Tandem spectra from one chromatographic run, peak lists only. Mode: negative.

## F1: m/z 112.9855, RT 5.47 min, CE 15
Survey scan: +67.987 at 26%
INTENSE, >20%: m/z 66.4413 57.0042

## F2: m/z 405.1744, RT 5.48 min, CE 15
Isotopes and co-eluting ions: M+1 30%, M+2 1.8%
INTENSE, >20%: m/z 405.1742 361.1852 327.0890 326.7976 325.0087 279.3377 255.1013 238.1737 233.1517 203.1420 201.0568 200.8821 196.1879 192.0709 186.9333 174.9225 149.0526 145.8986 139.0016 123.0011 113.0255 87.0087

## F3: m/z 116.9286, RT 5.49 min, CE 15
INTENSE, >20%: m/z 116.9306 99.9247 58.6569

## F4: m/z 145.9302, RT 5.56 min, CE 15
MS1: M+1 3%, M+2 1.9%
INTENSE, >20%: m/z 117.9290 101.0374 98.9349 82.0838

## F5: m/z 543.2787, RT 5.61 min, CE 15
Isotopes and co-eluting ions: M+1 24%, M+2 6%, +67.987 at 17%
INTENSE, >20%: m/z 543.2788
FAINT, <5%: m/z 525.2702 483.2578 462.1465 461.1431 425.2524 338.2451 337.2378 283.2040 113.0239 85.0298

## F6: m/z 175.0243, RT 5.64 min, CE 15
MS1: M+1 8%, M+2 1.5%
INTENSE, >20%: m/z 149.9014 143.8726 131.1094 122.9998 119.9110 117.0162 83.8871 82.0673 78.1073 77.9079 73.0283 55.0213

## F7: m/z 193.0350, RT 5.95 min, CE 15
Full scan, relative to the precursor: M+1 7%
INTENSE, >20%: m/z 176.8957 150.9869 149.9120 113.0224

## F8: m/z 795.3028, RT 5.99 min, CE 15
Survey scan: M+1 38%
INTENSE, >20%: m/z 397.1483 193.0350 175.0244 159.1174 113.0242
MODERATE, 5-20%: m/z 517.2029 399.1517 398.1490 221.1164 177.1289 131.0333 114.0265 85.0298
FAINT, <5%: m/z 495.2132 398.1563 268.7708 178.1323 131.0365 103.0032 95.0144 72.9944 59.0124

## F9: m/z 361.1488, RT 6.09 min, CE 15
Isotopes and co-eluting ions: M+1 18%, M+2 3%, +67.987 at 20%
INTENSE, >20%: m/z 319.1899 318.0902 316.1677 313.1444 297.1296 295.1892 274.1498 261.1063 260.1866 260.1666 259.1823 249.1083 228.0808 224.0830 212.0042 181.1215 171.0108 163.0036 161.1356 145.0292 128.1172 96.9674

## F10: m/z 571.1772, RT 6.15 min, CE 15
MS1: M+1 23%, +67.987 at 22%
INTENSE, >20%: m/z 529.1837 526.2722 526.2606 525.2827 525.2659 505.2768 504.1915 503.1889 503.1314 437.1599 427.9744 395.0677 375.8880 324.0266 267.3240 267.1350 225.1223 221.1578 120.0116 113.0217 89.0257 87.0071

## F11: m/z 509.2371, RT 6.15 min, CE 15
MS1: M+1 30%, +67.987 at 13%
INTENSE, >20%: m/z 509.2426 509.2311 462.5486 433.2290 357.1230 353.0640 352.0567 351.0578 337.1435 333.2058 333.1588 330.8756 307.0529 298.0723 259.1806 250.1127 246.8195 175.0248 154.9988 154.1301 113.0237 85.0299

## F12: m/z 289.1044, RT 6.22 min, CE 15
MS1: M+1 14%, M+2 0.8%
INTENSE, >20%: m/z 177.1286
MODERATE, 5-20%: m/z 262.1039 235.1035 117.0710
FAINT, <5%: m/z 289.1059 248.0732 247.1271 247.0254 243.1011 231.0956 227.1062 202.0579 197.0283 194.0843 178.1293 171.9077 155.1047 135.0448 125.0965 114.9473 88.9715

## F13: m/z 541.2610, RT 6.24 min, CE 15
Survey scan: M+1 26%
INTENSE, >20%: m/z 541.2618
FAINT, <5%: m/z 335.2215 319.1898 275.1993 113.0249 85.0289

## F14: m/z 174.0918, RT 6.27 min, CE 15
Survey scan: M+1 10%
INTENSE, >20%: m/z 174.0944 138.9322 130.9678 56.0099

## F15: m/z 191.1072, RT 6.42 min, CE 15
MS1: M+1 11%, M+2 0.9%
INTENSE, >20%: m/z 176.8959 137.0280 123.1782 73.0281 66.7794 65.5773

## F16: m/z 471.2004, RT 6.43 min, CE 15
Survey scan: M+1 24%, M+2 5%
INTENSE, >20%: m/z 429.2032 424.0765 407.2826 382.1406 352.0770 351.2503 262.0898 257.0809 249.0789 192.0635 191.1086 190.0941 187.0411 183.1369 175.0759 162.0551 149.0719 146.1231 115.0833 113.0239 106.0421 73.0288

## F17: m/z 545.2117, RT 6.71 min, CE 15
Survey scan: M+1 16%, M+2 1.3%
INTENSE, >20%: m/z 545.2091 339.0833 338.0793 337.0761 193.0351 113.0241
MODERATE, 5-20%: m/z 355.0890 339.0729 265.0570 235.0431 183.1004 181.0465 162.1339 99.0088 96.9617 85.0289
FAINT, <5%: m/z 344.1846 305.1593 275.1299 229.0184 217.0317 141.0185

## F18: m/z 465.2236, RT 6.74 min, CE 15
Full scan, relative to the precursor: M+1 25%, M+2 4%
INTENSE, >20%: m/z 465.2230 243.0995 241.0842 171.0430 159.1178
MODERATE, 5-20%: m/z 244.1014 242.0904 197.0944 177.1286 175.1129 160.1205
FAINT, <5%: m/z 460.6701 245.1062 199.1106 189.0543 176.1163 173.0982 173.0900 143.0889 143.0844

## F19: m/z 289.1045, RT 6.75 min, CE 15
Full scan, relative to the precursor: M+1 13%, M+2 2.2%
INTENSE, >20%: m/z 159.1169
MODERATE, 5-20%: m/z 221.0841 160.1197 143.0856
FAINT, <5%: m/z 248.1762 240.0514 232.1575 230.0604 203.8404 203.1095 193.7830 188.0469 181.1233 178.0942 175.1157 160.1240 159.1681 157.1015 154.0719 144.0923 137.0120 130.0855

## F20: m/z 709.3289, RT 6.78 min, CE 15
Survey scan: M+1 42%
INTENSE, >20%: m/z 692.0798 665.3438 640.3350 617.3533 616.3438 575.2076 541.1603 478.9226 451.9243 411.1870 369.1388 363.1234 361.0997 356.0594 353.1242 346.8710 301.9053 222.9624 213.0912 129.9763 117.9290 116.9277

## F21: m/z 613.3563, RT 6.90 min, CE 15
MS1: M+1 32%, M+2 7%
INTENSE, >20%: m/z 613.3565
FAINT, <5%: m/z 595.3502 495.3318 407.2776 113.0234

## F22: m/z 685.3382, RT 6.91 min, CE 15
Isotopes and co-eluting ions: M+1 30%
INTENSE, >20%: m/z 685.3390 331.1750
MODERATE, 5-20%: m/z 406.0010 332.1783 113.0276
FAINT, <5%: m/z 653.8354 635.4051 566.3310 486.1973 451.1559 443.1981 434.9860 427.0679 302.2469 296.0685 271.0617 236.0919 154.9936 118.9258 116.9270 95.0119 85.0296

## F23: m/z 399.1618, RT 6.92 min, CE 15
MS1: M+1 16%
INTENSE, >20%: m/z 331.1766
MODERATE, 5-20%: m/z 332.1792 287.0371 157.1235 116.9271 113.0240
FAINT, <5%: m/z 365.2141 334.2000 334.1165 308.1085 273.1836 272.1044 271.2005 271.0984 269.1375 259.2073 230.0793 227.1725 205.0506 159.0477 111.0087 81.9540

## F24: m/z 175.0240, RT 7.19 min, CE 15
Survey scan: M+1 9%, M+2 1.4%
INTENSE, >20%: m/z 137.9355 130.9696 130.9636 86.9781

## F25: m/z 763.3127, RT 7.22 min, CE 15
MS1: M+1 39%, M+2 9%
INTENSE, >20%: m/z 381.1533 193.0346 175.0243 161.1331 113.0242 85.0292
MODERATE, 5-20%: m/z 382.1566 205.1226 131.0346 103.0031
FAINT, <5%: m/z 383.1599 194.0383 157.0139 133.0136 114.0279 101.0242 99.0087 95.0135 89.0241 72.9927 71.0135 59.0136

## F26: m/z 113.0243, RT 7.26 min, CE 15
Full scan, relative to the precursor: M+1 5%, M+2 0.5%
INTENSE, >20%: m/z 99.9254
MODERATE, 5-20%: m/z 76.4835 58.2621

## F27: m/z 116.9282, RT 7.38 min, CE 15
INTENSE, >20%: m/z 116.9302 100.9264 99.9248
MODERATE, 5-20%: m/z 100.0027

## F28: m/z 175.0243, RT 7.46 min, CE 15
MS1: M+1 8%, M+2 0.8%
INTENSE, >20%: m/z 145.0263 99.9255

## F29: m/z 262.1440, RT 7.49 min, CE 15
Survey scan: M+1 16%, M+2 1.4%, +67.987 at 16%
INTENSE, >20%: m/z 228.9299 218.1605 215.2531 214.9848 213.9957 213.0206 188.0164 181.0118 162.9372 160.9050 158.9119 147.9310 146.1734 140.0409 126.0872 106.9227 103.0332 100.0769 97.9059 85.1121 84.9092 52.0298

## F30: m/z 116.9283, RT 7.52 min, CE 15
INTENSE, >20%: m/z 116.9295 100.9254 99.9251
MODERATE, 5-20%: m/z 101.9266 100.9296

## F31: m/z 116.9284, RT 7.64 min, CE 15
INTENSE, >20%: m/z 116.9272 99.9252
MODERATE, 5-20%: m/z 101.9237 100.9249 99.9302

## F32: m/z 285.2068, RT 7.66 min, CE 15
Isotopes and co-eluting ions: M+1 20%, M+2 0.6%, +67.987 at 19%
INTENSE, >20%: m/z 268.7868 247.7955 232.0505 229.7461 218.8640 184.0494 173.0955 171.0816 158.8974 149.9034

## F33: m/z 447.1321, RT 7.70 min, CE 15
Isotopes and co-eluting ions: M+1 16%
INTENSE, >20%: m/z 447.1352 351.1677 271.2252
MODERATE, 5-20%: m/z 386.0524 383.1986 309.0010 307.1523 306.1422 291.0716 265.1385 261.1253 253.2130 247.8089 245.1164 245.1086 208.8242 176.9009 169.0341 130.9698 117.9278 116.9270 104.9300

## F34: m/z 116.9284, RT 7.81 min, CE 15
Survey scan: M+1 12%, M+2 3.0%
INTENSE, >20%: m/z 116.9287 99.9262
MODERATE, 5-20%: m/z 116.9249 101.9337

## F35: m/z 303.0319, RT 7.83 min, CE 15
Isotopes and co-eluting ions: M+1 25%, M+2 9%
INTENSE, >20%: m/z 241.0316 173.0984 116.9286 99.9258
MODERATE, 5-20%: m/z 300.7928 285.1910 259.0438 242.0356 239.0156 202.9837 199.1702 174.1009 117.9415 117.9288 100.9249
FAINT, <5%: m/z 293.1492 272.1694 229.1914 215.0554 215.0115 182.0563 110.9199

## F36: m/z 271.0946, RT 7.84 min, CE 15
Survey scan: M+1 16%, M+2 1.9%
INTENSE, >20%: m/z 229.0888 228.8903 224.0030 213.0213 210.1882 199.0432 193.0475 189.9755 186.9295 183.1419

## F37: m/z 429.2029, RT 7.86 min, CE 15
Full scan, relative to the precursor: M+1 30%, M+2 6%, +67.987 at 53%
INTENSE, >20%: m/z 364.2204 361.8488 341.8489 318.0620 295.0630 294.7849 293.1791 260.8184 243.8816 237.1045 193.9932 185.0374 178.9613 174.8613 150.0600 128.9648 116.9288

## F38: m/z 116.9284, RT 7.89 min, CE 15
INTENSE, >20%: m/z 116.9293 99.9253
MODERATE, 5-20%: m/z 100.1285

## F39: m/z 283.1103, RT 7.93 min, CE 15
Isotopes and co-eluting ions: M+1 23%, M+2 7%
INTENSE, >20%: m/z 283.1095 268.0832 267.0781 216.9892
MODERATE, 5-20%: m/z 273.8508 270.0885 267.0867 267.0080 265.1841 251.9900 211.2030 172.8642 170.1217 151.9196 135.9399 125.0948 117.0368

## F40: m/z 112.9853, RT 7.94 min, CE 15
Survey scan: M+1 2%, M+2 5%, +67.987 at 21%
INTENSE, >20%: m/z 101.0796 99.9254 85.4473 82.2423

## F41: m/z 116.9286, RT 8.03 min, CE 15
INTENSE, >20%: m/z 116.9293 99.9248
MODERATE, 5-20%: m/z 116.9246 102.1392 101.9290 100.9249

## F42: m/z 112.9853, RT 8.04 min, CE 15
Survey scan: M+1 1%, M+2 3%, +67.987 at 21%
INTENSE, >20%: m/z 101.6749 99.9259 61.6870

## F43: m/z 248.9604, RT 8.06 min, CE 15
INTENSE, >20%: m/z 196.0649 191.1091 159.8887

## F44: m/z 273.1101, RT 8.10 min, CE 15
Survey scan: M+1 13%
INTENSE, >20%: m/z 273.1099 207.8806 207.0652 204.0560 193.8676 174.8961 165.9964 162.1366 161.1322 157.9079 143.1870 140.9888 130.0611 127.1453 126.1481 120.0944 89.0960 72.9330 70.1024 68.0641 56.0108 54.0507

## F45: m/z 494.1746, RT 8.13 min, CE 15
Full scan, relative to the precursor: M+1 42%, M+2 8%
INTENSE, >20%: m/z 494.1754 289.0484 288.0466 270.0349
MODERATE, 5-20%: m/z 451.1331 428.2375 369.1408 290.0466 289.0569 289.0391 273.1107 273.0536 272.0502 271.0343 262.0581 244.0596 228.2034 116.9275 99.9265
FAINT, <5%: m/z 320.1035 316.9730 244.8864

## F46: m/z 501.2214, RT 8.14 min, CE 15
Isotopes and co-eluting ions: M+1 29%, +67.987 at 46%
INTENSE, >20%: m/z 434.2387 433.2360 327.2883 325.1852 312.2042 309.8807 307.0622 274.1133 273.1129 207.8995 205.1263 161.1346 125.0071
MODERATE, 5-20%: m/z 443.2570 435.0116 411.7258 368.9898 296.0269 261.0589 238.0362 171.1017

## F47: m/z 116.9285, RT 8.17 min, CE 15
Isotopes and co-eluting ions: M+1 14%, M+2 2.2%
INTENSE, >20%: m/z 116.9287 100.9256 99.9256
FAINT, <5%: m/z 100.9420

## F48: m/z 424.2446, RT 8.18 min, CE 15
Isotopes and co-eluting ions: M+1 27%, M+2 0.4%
INTENSE, >20%: m/z 424.2458 391.2896 380.1985 357.7322 348.1834 320.0266 312.8354 311.3632 294.0250 291.8179 257.8423 240.9145 228.2012 227.2012 206.8972 155.0923 155.0862 149.9080 139.9087 138.9122 114.1318 62.9146

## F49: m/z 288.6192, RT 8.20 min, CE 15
INTENSE, >20%: m/z 219.1691 175.0757 162.9072 159.8934 156.8678 115.9229

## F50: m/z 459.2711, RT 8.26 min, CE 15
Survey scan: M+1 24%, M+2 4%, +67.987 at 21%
INTENSE, >20%: m/z 369.2371 326.1873 325.1836 323.1889 266.9756 262.9010 255.2336 249.1824 249.1067 240.9062 236.0145 213.9285 190.8904 188.9428 187.0940 183.0099 175.9607 175.8851 167.8568 136.0402 129.9285 116.9277

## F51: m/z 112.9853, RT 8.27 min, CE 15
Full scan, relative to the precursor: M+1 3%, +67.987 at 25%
INTENSE, >20%: m/z 99.9258

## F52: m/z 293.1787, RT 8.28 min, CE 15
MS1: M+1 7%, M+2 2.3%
INTENSE, >20%: m/z 293.1758 276.8190 250.8423 248.8497 237.0600 233.8314 232.8329 209.0244 181.1208 148.0906 146.1424 131.0473 104.9281
MODERATE, 5-20%: m/z 266.0974 259.8173 233.8231 232.8257 223.0432 210.0306 205.1598 183.0116 173.0943

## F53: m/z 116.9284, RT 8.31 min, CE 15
INTENSE, >20%: m/z 116.9286 99.9273
MODERATE, 5-20%: m/z 101.3217 100.9292 100.1660 97.4872 80.5967 72.5970

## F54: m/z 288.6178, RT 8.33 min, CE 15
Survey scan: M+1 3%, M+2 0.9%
INTENSE, >20%: m/z 278.3248 273.0895 218.0636 214.8543 210.8666 205.8284 177.0890 160.9001 159.8932 151.9060 123.1575 106.9803

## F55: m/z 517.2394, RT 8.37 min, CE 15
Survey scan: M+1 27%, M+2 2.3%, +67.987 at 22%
INTENSE, >20%: m/z 449.2529
MODERATE, 5-20%: m/z 517.2377 450.2650 450.2553
FAINT, <5%: m/z 433.7448 380.9110 276.2480 95.0174

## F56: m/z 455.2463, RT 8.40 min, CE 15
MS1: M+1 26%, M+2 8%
INTENSE, >20%: m/z 455.2424 426.9892 396.3706 389.2528 379.0030 377.9311 361.1522 303.9363 254.8386 248.8180 96.9608 92.0651
MODERATE, 5-20%: m/z 412.7455 402.7513 373.2425 308.7968 284.9579 225.1869 206.9013 199.8496 165.9928 138.9087

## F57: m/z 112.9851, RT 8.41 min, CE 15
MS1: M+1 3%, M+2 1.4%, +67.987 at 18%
INTENSE, >20%: m/z 99.9253
MODERATE, 5-20%: m/z 100.3532 54.4284

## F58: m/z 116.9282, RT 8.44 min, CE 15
INTENSE, >20%: m/z 116.9291 99.9251
MODERATE, 5-20%: m/z 100.9270 83.9309

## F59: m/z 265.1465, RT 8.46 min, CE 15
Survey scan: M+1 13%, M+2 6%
INTENSE, >20%: m/z 265.1443 216.9866 212.8681 211.0304 200.8811 169.1178 157.1107 156.8885 143.0702 138.0179

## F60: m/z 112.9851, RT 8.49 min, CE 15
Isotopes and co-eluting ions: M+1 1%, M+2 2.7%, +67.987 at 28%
INTENSE, >20%: m/z 110.8902 99.9260 79.1094 75.9449 71.0003
MODERATE, 5-20%: m/z 103.0012 92.9324 75.0950

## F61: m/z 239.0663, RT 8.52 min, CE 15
INTENSE, >20%: m/z 225.1483 210.9186 197.1273 192.9082 176.0337 171.8051 151.9181 150.9142 149.1606 132.9024 76.9714

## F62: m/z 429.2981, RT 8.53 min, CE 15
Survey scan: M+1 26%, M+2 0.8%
INTENSE, >20%: m/z 300.8034 279.9542 276.8014 252.7912 233.0647 232.8275 195.0630 116.9272 89.0249

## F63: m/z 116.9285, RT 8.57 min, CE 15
INTENSE, >20%: m/z 116.9281 99.9262 98.9225
MODERATE, 5-20%: m/z 71.9476

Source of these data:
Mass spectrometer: Waters SYNAPT G2-S
